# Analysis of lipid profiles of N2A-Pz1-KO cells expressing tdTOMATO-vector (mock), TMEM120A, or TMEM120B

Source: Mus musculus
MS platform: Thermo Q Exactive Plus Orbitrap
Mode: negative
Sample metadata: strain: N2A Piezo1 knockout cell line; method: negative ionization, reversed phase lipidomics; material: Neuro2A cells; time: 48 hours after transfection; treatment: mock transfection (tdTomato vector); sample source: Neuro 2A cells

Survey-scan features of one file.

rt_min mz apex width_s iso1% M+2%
11.30 387.0259 3.8e5 13 13 -
11.35 283.2640 2.5e6 13 18 -
11.37 481.3320 4.4e5 5 - -
11.37 255.3607 4.1e5 4 - -
11.37 352.2239 3.7e5 3 - -
11.37 361.2572 4.8e6 15 - -
11.37 316.2537 2.4e6 13 - -
11.37 255.1032 1.0e6 3 18 -
11.38 420.2421 6.7e5 12 - -
11.38 301.2382 4.5e5 10 - -
11.39 431.2606 3.7e5 9 - -
11.40 697.4622 5.8e5 12 53 -
11.40 339.2426 3.5e5 3 - -
11.41 255.2329 4.4e8 11 18 1
11.41 337.2358 1.8e7 12 - -
11.41 511.4727 9.8e6 10 37 7
11.41 317.2502 9.7e6 12 19 10
11.41 419.2388 2.8e6 13 - -
11.41 315.2538 2.3e6 9 - -
11.41 533.4544 2.3e6 10 42 -
11.41 615.4582 1.5e6 11 36 -
11.41 217.0346 6.1e5 9 - -
11.41 361.2638 4.6e5 13 - -
11.41 389.2492 3.9e5 8 - -
11.41 616.3596 3.8e5 19 - -
11.42 218.0310 1.1e6 11 - -
11.42 219.0274 9.6e5 10 - -
11.42 501.2418 7.5e5 15 - -
11.43 534.3559 2.6e6 21 34 7
11.43 291.2094 3.6e5 8 - -
11.43 351.2205 3.0e6 12 - -
11.43 418.3251 6.3e5 10 - -
11.43 353.2097 5.3e5 8 - -
11.43 839.4962 5.0e5 10 - -
11.43 430.2642 3.5e5 8 - -
11.44 338.2391 3.6e6 12 11 -
11.44 255.3632 1.0e6 10 - -
11.46 417.3219 2.3e6 11 - -
11.46 613.5412 7.0e5 7 - -
11.46 365.2362 4.8e5 12 - -
11.48 360.2608 2.7e6 15 - -
11.48 255.1014 3.6e5 9 - -
11.50 362.2605 8.3e5 15 - -
11.50 352.2242 4.7e5 10 - -
11.51 293.2485 4.5e5 14 26 -
11.56 559.4706 8.8e5 7 43 9
11.56 387.2515 5.1e5 9 - -
11.56 305.2484 8.0e6 11 24 -
11.56 288.2922 3.0e6 11 - -
11.56 537.4882 2.4e6 7 43 8
11.56 297.2796 6.5e5 13 25 -
11.56 641.4736 5.5e5 7 39 -
11.56 411.2729 4.8e5 11 - -
11.57 560.3720 4.1e5 12 - -
11.60 341.2695 5.7e5 11 - -
11.60 387.2797 5.4e5 12 - -
11.61 281.2485 1.8e8 11 19 -
11.61 343.2658 4.9e6 12 20 14
11.61 563.5043 3.2e6 9 43 8
11.61 342.2693 1.2e6 12 15 83
11.61 289.2956 7.2e5 10 - -
11.61 317.2249 5.1e5 11 - -
11.62 388.2762 1.0e6 12 - -
11.62 585.4860 1.2e6 9 34 -
11.63 363.2514 9.8e6 12 20 3
11.63 377.2362 2.1e6 12 20 6
11.63 667.4889 4.9e5 10 - -
11.63 281.0981 4.4e5 10 - -
11.64 386.2765 2.4e6 12 - -
11.65 387.2729 5.3e6 12 - -
11.65 699.6155 4.2e5 7 40 -
11.65 391.2519 3.9e5 11 22 -
11.66 445.2545 1.6e6 13 26 -
11.68 477.3794 4.3e6 11 28 -
11.68 527.2573 4.7e5 15 33 -
11.70 331.2641 3.0e6 10 24 3
11.74 608.3927 6.8e5 13 35 9
11.80 794.5208 1.0e6 11 44 -
11.81 351.2515 3.6e5 10 - -
11.82 269.2485 4.8e6 11 19 1
11.82 219.0286 3.6e5 2 - -
11.90 706.9007 4.5e5 8 79 -
11.93 389.2671 5.3e5 11 - -
11.94 307.2641 6.4e6 12 22 2
11.94 413.2887 4.1e5 11 - -
11.95 820.5362 4.7e5 12 50 14
11.99 1151.7081 1.1e6 10 - -
12.01 295.2641 1.3e6 12 23 3
12.01 1152.7115 7.1e5 10 37 -
12.01 719.4876 4.3e5 17 43 12
12.02 227.0540 3.6e5 26 - -
12.04 203.0326 1.1e6 45 - -
12.07 223.0200 8.8e5 33 8 -
12.12 305.0230 7.6e5 29 - -
12.12 387.0260 3.7e5 26 14 -
12.14 538.4108 5.2e5 9 42 -
12.16 745.5029 1.3e6 17 - -
12.18 311.2954 6.1e5 13 - -
12.19 323.2952 1.2e6 11 22 -
12.19 390.2917 1.0e6 16 - -
12.20 351.2515 3.5e5 12 - -
12.20 529.2729 5.1e5 18 - -
12.21 365.2670 2.5e7 12 21 -
12.21 389.2885 5.9e6 17 - -
12.21 388.2921 2.5e6 16 23 -
12.21 569.5422 1.1e6 9 - -
12.21 283.1140 9.0e5 9 - -
12.21 746.5063 6.6e5 14 - -
12.21 345.2879 5.2e5 6 - -
12.21 263.0344 4.3e5 8 - -
12.22 284.2671 9.8e7 11 - -
12.22 447.2701 2.9e6 15 - -
12.22 346.2849 2.6e6 13 - -
12.22 325.3109 2.3e6 13 - -
12.22 319.2407 1.3e6 8 31 -
12.22 218.0310 9.6e5 10 - -
12.22 333.2796 8.8e5 10 - -
12.22 393.2675 7.9e5 13 - -
12.22 329.2695 6.8e5 10 - -
12.22 381.2411 5.9e5 9 - -
12.22 753.5263 5.8e5 12 49 -
12.22 895.7742 4.2e5 7 - -
12.22 423.2589 3.9e5 13 - -
12.22 421.2989 3.6e5 10 - -
12.23 286.2743 5.0e5 7 - -
12.23 591.5240 3.5e5 10 - -
12.24 379.2519 4.7e6 13 19 5
12.24 343.2851 2.9e6 10 - -
12.24 832.2890 3.6e5 38 43 -
12.25 347.2772 1.3e6 14 18 9
12.25 219.0274 8.9e5 6 - -
12.25 326.3143 6.1e5 9 - -
12.25 539.5041 3.6e5 12 - -
12.26 283.2641 4.9e8 11 - -
12.26 567.5355 1.5e7 9 41 -
12.26 345.2815 1.4e7 13 - -
12.26 448.2734 6.6e5 15 - -
12.26 368.2416 4.9e5 15 - -
12.26 262.0379 4.8e5 10 - -
12.26 321.2376 4.7e5 8 - -
12.26 417.2806 4.0e5 9 - -
12.26 220.0267 3.5e5 4 - -
12.26 285.2706 8.3e6 11 - -
12.26 589.5172 4.4e6 10 43 -
12.26 344.2848 3.3e6 13 - -
12.26 819.5194 1.2e6 15 58 20
12.26 367.2739 6.0e5 11 - -
12.26 361.2765 4.1e5 11 - -
12.27 671.5202 1.6e6 11 51 14
12.27 427.2828 5.0e5 17 - -
12.27 341.2226 3.9e5 12 - -
12.28 807.5045 6.7e5 13 - -
12.29 431.3358 5.5e5 16 - -
12.30 283.1103 4.6e5 11 25 -
12.30 387.3285 3.6e5 9 - -
12.33 720.4909 3.6e5 12 - -
12.33 387.2960 3.7e5 13 - -
12.34 732.4826 8.3e5 12 40 -
12.34 771.5202 7.5e5 16 - -
12.35 593.5509 7.1e5 8 41 -
12.35 881.5213 4.4e5 17 65 -
12.36 371.2972 7.7e5 11 - -
12.37 719.4876 8.4e5 13 - -
12.37 835.5264 3.8e5 13 - -
12.37 772.5238 3.8e5 13 - -
12.38 309.2797 1.9e7 11 - -
12.39 391.2827 1.1e6 11 - -
12.39 743.5988 4.5e5 7 60 24
12.41 310.2830 4.1e6 11 11 -
12.41 857.5217 2.4e6 11 55 -
12.41 833.5196 2.2e6 15 52 -
12.41 415.3042 6.7e5 11 - -
12.41 414.3078 3.7e5 11 - -
12.42 519.3475 1.2e6 14 - -
12.44 346.2850 5.8e5 7 9 -
12.45 828.5637 9.6e5 11 50 12
12.45 305.0229 5.0e5 25 - -
12.45 806.4994 4.3e5 13 - -
12.46 459.3265 3.6e6 12 35 7
12.46 203.0326 1.2e6 32 - -
12.46 339.3266 5.5e5 15 - -
12.46 520.3509 4.6e5 13 - -
12.47 907.5365 5.7e5 10 63 -
12.48 619.4344 4.2e5 13 40 -
12.48 218.0311 3.8e5 18 - -
12.49 747.5185 2.5e6 16 48 13
12.51 883.5369 8.5e6 12 53 -
12.51 758.5000 6.6e5 14 - -
12.52 965.5411 8.4e5 12 50 -
12.54 822.5527 5.5e5 16 - -
12.55 733.5508 8.1e5 11 - -
12.56 636.4561 5.7e5 10 23 -
12.57 740.5468 3.6e6 11 43 11
12.58 773.5358 9.4e6 15 47 13
12.58 335.2954 1.5e6 11 24 -
12.58 635.4527 1.4e6 11 - -
12.58 297.2797 1.1e6 11 22 -
12.58 818.5179 6.4e5 10 - -
12.58 753.5440 3.6e5 12 - -
12.59 736.5139 4.9e6 11 45 11
12.59 809.5195 5.4e5 13 - -
12.59 832.5148 3.8e5 14 - -
12.59 856.5435 3.7e5 13 30 -
12.62 666.4710 7.2e5 11 40 9
12.62 855.5402 7.1e5 14 - -
12.62 645.4498 4.3e5 15 - -
12.65 843.5426 6.2e5 10 42 11
12.66 859.5375 1.9e6 19 47 -
12.66 759.5682 1.5e6 12 - -
12.69 760.5715 7.4e5 11 27 -
12.69 564.4033 3.4e5 10 34 -
12.70 835.5349 6.1e6 22 - -
12.70 721.5034 5.4e5 11 - -
12.70 227.0540 5.2e5 24 - -
12.71 837.5442 7.9e5 11 52 20
12.71 917.5391 4.7e5 9 54 18
12.74 869.5578 1.1e6 11 53 16
12.74 784.5161 4.1e5 16 - -
12.77 799.5512 7.6e5 15 - -
12.79 861.5529 2.1e7 15 51 15
12.79 747.5185 7.4e6 11 44 10
12.79 760.5156 7.3e6 15 48 -
12.79 762.5320 4.4e6 13 45 12
12.79 943.5570 1.4e6 12 52 19
12.79 782.4973 8.3e5 15 44 -
12.79 829.5225 5.2e5 9 43 14
12.79 844.5340 5.1e5 11 51 20
12.79 800.5550 3.8e5 15 - -
12.81 519.3475 1.4e6 11 42 8
12.82 747.5655 7.8e5 10 - -
12.82 666.5090 4.0e5 14 44 12
12.84 909.5517 1.1e6 12 63 -
12.84 227.0539 3.7e5 7 - -
12.84 967.5564 2.0e6 11 47 -
12.86 885.5523 3.3e7 12 52 -
12.87 750.5297 4.2e5 11 40 -
12.91 776.5559 1.0e6 15 30 -
12.91 873.5528 5.5e5 13 62 -
12.91 566.4425 3.5e5 10 39 -
12.93 808.5142 5.4e5 30 - -
12.93 227.0539 3.7e5 7 - -
12.94 834.5302 6.2e6 13 - -
12.94 811.5340 1.2e6 12 - -
12.94 856.5145 6.5e5 11 56 -
12.94 821.5561 5.1e5 12 - -
12.94 393.2984 4.4e5 9 24 -
12.95 311.2954 1.5e7 10 22 2
12.95 417.3199 4.8e5 10 25 -
12.95 849.5527 4.3e5 13 44 -
12.96 911.5676 2.1e6 13 56 -
12.96 786.5309 4.4e6 14 47 -
12.96 373.3129 7.2e5 10 - -
12.96 353.3422 6.7e5 18 23 -
12.97 810.5308 2.2e6 12 - -
12.97 203.0325 6.9e5 20 - -
12.98 647.4654 6.1e5 12 42 -
12.98 812.5453 3.5e5 4 - -
13.01 365.3422 7.7e5 15 - -
13.03 367.3579 1.8e6 13 - -
13.03 836.5484 4.9e6 14 65 -
13.03 801.5668 1.8e6 14 51 -
13.03 673.4826 1.1e6 14 - -
13.03 858.5305 4.5e5 10 - -
13.04 338.3143 1.0e6 11 12 -
13.05 843.5878 1.4e6 8 53 13
13.05 746.5347 7.1e5 11 47 -
13.05 368.3612 5.2e5 11 13 -
13.06 761.5838 1.8e7 10 44 12
13.06 737.5375 3.6e5 9 41 30
13.07 337.3110 4.2e6 11 - -
13.07 847.5740 5.8e5 13 53 -
13.07 674.4862 4.8e5 13 28 -
13.07 823.5985 4.0e5 9 - -
13.08 871.5732 1.8e6 10 49 -
13.08 867.5827 4.7e5 17 - -
13.10 875.5683 9.5e5 15 57 -
13.10 750.5314 3.9e5 9 43 16
13.10 664.4189 3.7e5 16 - -
13.11 887.5676 1.6e7 14 53 -
13.12 764.5469 1.9e7 10 46 12
13.12 846.5508 1.3e6 9 48 10
13.12 826.5615 3.8e5 18 63 18
13.13 863.5683 1.5e7 12 51 15
13.13 945.5724 5.9e5 9 53 16
13.13 969.5720 5.8e5 16 52 -
13.13 749.5366 4.8e5 10 - -
13.14 812.5464 2.0e6 15 51 -
13.16 824.6033 1.2e6 10 51 15
13.16 699.4980 7.0e5 15 45 -
13.17 796.6548 1.5e6 11 49 14
13.19 913.5831 1.3e6 12 54 15
13.19 758.5814 5.9e5 11 55 16
13.20 723.4977 6.6e5 12 42 -
13.21 788.5466 1.9e7 14 46 -
13.21 775.5516 4.9e6 11 45 10
13.21 363.3265 5.8e5 10 29 -
13.22 381.3735 6.0e5 13 - -
13.22 787.5991 4.9e5 12 - -
13.23 568.4944 7.8e5 10 42 10
13.24 736.4927 6.1e5 14 - -
13.26 850.6209 7.1e5 13 - -
13.27 325.3109 5.3e5 11 - -
13.28 838.5639 2.1e6 18 52 -
13.28 748.9492 4.6e5 6 71 -
13.28 790.5617 3.6e7 13 46 13
13.28 852.5790 6.0e5 15 - -
13.29 889.5833 1.1e7 16 54 -
13.29 872.5655 1.9e6 13 51 15
13.29 766.5185 4.3e5 15 67 -
13.30 851.6243 3.8e5 12 - -
13.31 793.5365 4.6e5 18 - -
13.33 766.2349 8.3e5 15 27 -
13.33 852.2955 5.4e5 10 37 -
13.34 761.9569 4.1e5 15 - -
13.35 595.5132 6.0e5 12 - -
13.35 203.0325 5.7e5 11 - -
13.38 594.5098 1.5e6 12 - -
13.38 898.5810 1.1e6 12 49 -
13.38 778.5627 8.5e5 12 46 -
13.39 816.5772 1.9e7 15 50 14
13.40 762.4590 3.5e5 15 - -
13.41 790.2790 6.0e6 15 34 6
13.44 893.6254 3.4e5 7 - -
13.45 750.5679 4.1e6 11 43 -
13.45 688.4933 2.5e6 13 - -
13.45 802.5610 1.0e6 21 48 -
13.45 597.4843 7.5e5 7 39 12
13.45 764.5159 3.6e5 5 20 -
13.46 811.6213 7.0e6 10 - -
13.46 762.5102 2.9e6 10 - -
13.46 814.5618 2.6e6 18 50 -
13.46 841.5827 1.6e6 15 - -
13.46 849.5893 7.8e5 15 46 -
13.46 501.4156 7.4e5 10 32 9
13.46 570.4656 4.5e5 9 - -
13.47 689.4968 1.1e6 12 21 -
13.47 915.5989 8.8e5 15 51 -
13.47 582.5100 5.1e5 11 40 -
13.47 810.6151 4.7e5 10 - -
13.47 793.2532 3.9e5 16 26 -
13.48 714.5087 6.3e6 10 47 11
13.48 812.6248 3.3e6 11 26 5
13.48 774.5677 2.0e6 11 45 -
13.48 763.5137 1.5e6 10 - -
13.48 752.5744 5.2e5 10 - -
13.48 875.6047 5.1e5 9 60 -
13.48 585.4844 4.4e5 9 46 -
13.48 725.5135 3.8e5 13 - -
13.49 738.5084 7.7e6 9 47 11
13.49 840.5794 3.2e6 15 - -
13.49 866.5947 2.9e6 11 51 -
13.49 804.5776 2.9e6 11 52 15
13.49 891.5987 2.3e6 9 - -
13.49 203.0325 1.2e6 21 - -
13.49 465.3310 8.0e5 6 32 30
13.49 535.3599 4.0e5 10 - -
13.49 893.6069 3.5e5 10 - -
13.50 701.5137 1.4e6 12 40 12
13.50 265.1477 1.4e6 12 13 7
13.50 489.3753 9.1e5 8 32 -
13.50 860.3583 8.1e5 10 38 7
13.50 536.3562 7.5e5 8 31 -
13.51 325.1841 7.0e5 11 23 10
13.51 722.5138 6.2e5 8 47 -
13.51 798.5672 5.2e5 8 47 -
13.51 894.6100 4.8e5 13 53 -
13.52 788.5261 3.7e6 9 48 -
13.52 718.3155 1.3e6 10 30 -
13.52 892.6039 1.1e6 10 - -
13.54 339.3265 4.9e6 10 24 -
13.54 789.6146 2.6e6 8 49 12
13.55 842.5950 4.5e6 16 51 -
13.55 709.5527 7.9e5 9 48 11
13.55 866.2291 7.5e5 6 31 34
13.56 764.5260 1.1e7 17 47 13
13.56 893.2475 5.8e5 6 - -
13.56 803.5825 3.6e5 14 - -
13.57 776.5834 9.1e6 9 47 12
13.57 917.6145 7.1e5 7 54 -
13.57 858.5873 4.3e5 8 57 -
13.57 727.5289 3.9e5 15 34 -
13.58 854.5951 4.5e5 7 - -
13.59 830.5926 1.4e6 10 52 -
13.59 874.5817 9.2e5 6 44 11
13.59 395.3892 6.3e5 18 - -
13.60 792.5778 2.0e7 8 48 14
13.60 852.6364 5.2e6 9 51 14
13.60 365.3422 3.9e6 13 26 4
13.61 890.2730 3.4e6 9 37 8
13.61 762.9648 8.1e5 6 84 -
13.63 795.5527 4.2e5 10 - -
13.65 599.5000 1.7e6 5 41 11
13.67 802.5987 2.6e6 17 - -
13.67 900.5968 1.9e6 12 56 18
13.67 821.5681 4.9e5 17 56 -
13.68 572.4813 1.4e6 7 41 31
13.68 880.6100 7.0e5 12 57 -
13.68 794.5497 5.1e5 15 - -
13.69 818.5928 6.8e7 12 49 14
13.69 878.6517 1.6e6 13 55 -
